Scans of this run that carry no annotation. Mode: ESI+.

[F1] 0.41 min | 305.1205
305.1210 100
273.0947 73
240.9105 26
222.8991 12
84.9599 11
276.9539 7
258.8806 6
232.9284 5
273.1244 4
258.9237 3
250.9388 2
204.8883 2
204.9331 2
129.0523 2
194.9053 2
296.8911 2
176.9382 2

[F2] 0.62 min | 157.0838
157.0838 100
97.9915 33
116.0020 17
115.9641 6
134.0122 5
126.9555 3
84.9599 3
144.9660 2
88.9524 2
133.9750 2
139.0178 1
151.9604 1
92.9477 1
121.9469 1
96.0662 1

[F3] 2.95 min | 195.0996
195.0994 100
136.0475 18
135.0441 8
84.9597 4
89.0599 3
108.0525 2
184.2068 2

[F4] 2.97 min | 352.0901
265.0215 100
307.0321 62
247.9950 27
235.9947 6

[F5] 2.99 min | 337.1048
337.1042 100
82.0504 3
115.9844 3

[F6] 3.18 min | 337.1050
337.1050 100
300.6963 3

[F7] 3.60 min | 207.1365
207.1364 100
147.1170 12
165.1283 11
105.0702 10
165.1149 10
149.1334 9
189.1269 8
107.0857 8
119.0855 7
121.1015 6
93.0703 5
151.0747 5
161.1339 5
140.9959 4
84.9179 4
104.0579 4

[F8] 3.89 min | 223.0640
223.0640 100
176.9809 23
199.9969 14
207.0318 13
91.0576 9
209.0125 8

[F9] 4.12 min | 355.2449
355.2432 100
150.0773 20
314.0709 10
308.8990 5
222.0578 4
150.0674 4
352.2700 4
151.0811 4
91.9035 4
234.8965 4
81.0052 3

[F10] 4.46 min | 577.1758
534.1575 100
549.1814 64
577.1760 53
546.1567 18
490.1697 10
518.1594 10
517.1542 9
545.1500 8
533.1503 4
489.1612 3
351.2519 3
506.1592 3
521.1817 2
301.1075 2

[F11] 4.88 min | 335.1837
335.1866 100
290.0836 8
81.0704 7
318.2967 7
132.9531 5
100.8744 5

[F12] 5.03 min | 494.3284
407.2768 100
339.2902 50
391.2826 15
453.2965 6
95.0855 5
76.0762 5
83.0860 4
104.1072 4
435.2758 4
370.7796 4

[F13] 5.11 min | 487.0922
487.0923 100
236.1495 11
287.1783 5
251.2362 5
91.8594 4
246.9489 4
91.9530 4

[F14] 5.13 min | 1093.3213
547.1641 100
519.1702 47
546.1572 29
491.1754 18
518.1606 7
398.1426 5
397.1340 5
490.1674 3
517.1541 3

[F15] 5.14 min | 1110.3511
547.1656 100
519.1711 54
491.1760 18
398.1392 4
397.1362 3

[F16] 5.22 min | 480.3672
393.2981 100
480.3690 35
377.3032 31
348.1765 6
418.7657 6
100.1121 6
437.1428 5
171.1145 5

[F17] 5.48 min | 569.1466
569.1480 100
91.9042 10
254.1271 5
220.2028 5
187.9216 5

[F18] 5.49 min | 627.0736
627.0737 100
599.0792 86
571.0836 35
490.1670 20
397.1313 10
489.1608 9
398.1403 8
478.0503 7
598.0707 6
396.1279 4
491.1640 3
477.0455 2
372.4578 2
382.2237 2
115.9362 2

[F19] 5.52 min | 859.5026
859.5018 100
685.3759 18
577.2469 14
405.1391 10
795.1514 6
614.7157 5
324.3579 5
248.9546 5
113.9168 5

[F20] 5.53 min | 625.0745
625.0733 100
597.0806 71
569.0856 28
490.1695 12
397.1339 6
476.0516 6
489.1602 5
568.0774 5
398.1396 5
596.0665 4
396.1275 3
412.1225 2
580.0690 2
517.1535 2
475.0478 2
91.9046 2
552.0804 2

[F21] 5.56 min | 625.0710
625.0657 100
597.0776 34
569.0792 12
596.0560 7
80.9480 6
490.1622 5
568.0706 5
515.1440 4
397.1353 4
579.0545 3
396.1243 3
567.1301 3
516.1513 3
78.0121 2

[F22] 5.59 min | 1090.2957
546.1550 100
545.1497 56
518.1600 12
489.1607 11
517.1540 9
490.1634 6
528.1439 4
516.1465 4
544.1428 4
91.9062 4
1058.3082 3
529.1520 3
501.1571 3
488.1542 3
400.1225 2
425.1299 2
290.1756 2

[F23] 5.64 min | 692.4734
605.4028 100
692.4758 38
211.0944 18
605.5475 10
519.3673 10
137.0597 9
417.2988 7
91.9041 7
589.4081 7
605.5019 6
622.7425 6
608.2874 5
328.3185 5
535.3419 5
114.9261 5
551.5013 5
403.2777 5
95.0859 4

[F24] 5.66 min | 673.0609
673.0604 100
645.0676 80
617.0732 21
490.1678 20
489.1603 17
397.1324 11
537.4485 9
396.1280 5
524.0387 5
517.1533 5
518.1597 5
398.1405 5
461.1700 3
616.0582 3
221.0072 2
108.8838 2
299.3618 2
277.0807 2
208.2273 2

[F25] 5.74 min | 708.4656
587.3918 100
708.4695 55
605.4028 48
140.0682 35
621.3936 31
591.3838 25
211.0942 17
193.0834 16
417.2995 12
91.9030 8
624.3301 5
486.1172 5
664.0674 5
131.9308 5
95.0858 5
139.1061 5
128.0832 4
140.9984 4
134.8238 4

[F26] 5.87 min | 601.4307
555.4293 100
553.4152 27
327.2218 15
339.2212 14
325.2046 11
537.4150 9
337.2048 8
535.4033 7
311.1925 6
381.2696 6
393.2714 6
345.2300 6
109.1011 5
121.1015 5
165.1274 4
177.9309 4
300.9852 4
475.0277 4
421.3632 4
260.0812 4
185.0566 4
294.7762 4

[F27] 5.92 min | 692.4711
605.4028 100
692.4724 36
211.0941 10
417.2970 6
589.4010 6
113.0598 6
605.5530 5
193.0835 5
633.3954 4
419.3135 4
323.1476 4
395.3173 3
85.0285 3
618.5839 2
91.9029 2

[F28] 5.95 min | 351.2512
351.2510 100
90.9766 13
151.0967 10
89.0601 6
185.2035 5
176.9630 4
139.9533 4

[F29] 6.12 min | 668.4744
547.3970 100
600.4534 80
140.0683 35
565.4070 28
581.4053 23
551.3909 15
622.4359 8
197.1155 3
246.7379 2
120.0521 2
97.0632 2

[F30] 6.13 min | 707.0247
547.1647 100
519.1706 54
491.1758 24
546.1575 10
184.0736 8
397.1339 6
236.1500 3
619.5569 3
518.1575 3
398.1427 3
91.9062 3

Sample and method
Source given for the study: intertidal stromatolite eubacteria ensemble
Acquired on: Q Exactive
Study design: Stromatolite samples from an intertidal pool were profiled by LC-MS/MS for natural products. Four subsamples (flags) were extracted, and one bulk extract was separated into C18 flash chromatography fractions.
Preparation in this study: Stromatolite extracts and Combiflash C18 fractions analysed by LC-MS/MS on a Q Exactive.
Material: stromatolite
Flag: 3
Setting: intertidal pool
Title: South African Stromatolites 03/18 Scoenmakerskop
